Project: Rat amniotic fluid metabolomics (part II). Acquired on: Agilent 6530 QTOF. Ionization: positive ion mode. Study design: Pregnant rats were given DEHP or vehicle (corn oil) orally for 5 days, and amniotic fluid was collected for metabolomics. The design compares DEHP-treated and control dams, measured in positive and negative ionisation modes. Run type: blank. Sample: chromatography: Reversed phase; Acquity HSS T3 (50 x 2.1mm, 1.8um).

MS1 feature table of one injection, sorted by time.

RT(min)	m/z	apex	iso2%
20.19	357.276	4.1e3	-
20.20	593.191	9.4e3	11
20.20	415.281	4.0e3	-
20.20	528.216	3.5e3	-
20.20	526.265	3.3e3	-
20.21	547.185	2.0e4	8
20.21	274.097	8.1e3	-
20.21	294.611	6.6e3	-
20.21	277.185	3.5e3	-
20.22	307.188	5.0e3	-
20.25	391.246	4.5e3	-
20.25	276.126	3.6e3	-
20.26	181.568	1.3e4	-
20.26	367.108	6.7e3	-
20.26	159.573	6.3e3	-
20.26	139.060	5.2e3	-
20.26	235.102	4.0e3	-
20.26	276.128	3.4e3	-
20.27	223.133	6.0e3	-
20.28	266.206	3.9e3	-
20.28	142.974	3.8e3	-
20.29	352.226	4.9e3	-
20.32	422.327	1.2e4	-
20.33	140.991	4.7e3	-
20.35	582.315	4.6e3	-
20.35	337.235	1.7e4	-
20.35	244.638	1.3e4	-
20.35	335.222	3.7e3	-
20.36	469.296	1.1e4	-
20.36	450.322	8.1e3	11
20.36	413.266	5.6e3	-
20.36	899.635	4.1e3	23
20.36	921.616	4.0e3	-
20.36	937.582	3.8e3	27
20.36	506.245	3.6e3	51
20.37	291.194	6.9e3	-
20.37	332.332	6.9e3	-
20.37	494.286	4.1e3	-
20.37	504.243	3.5e3	-
20.39	371.220	6.9e3	-
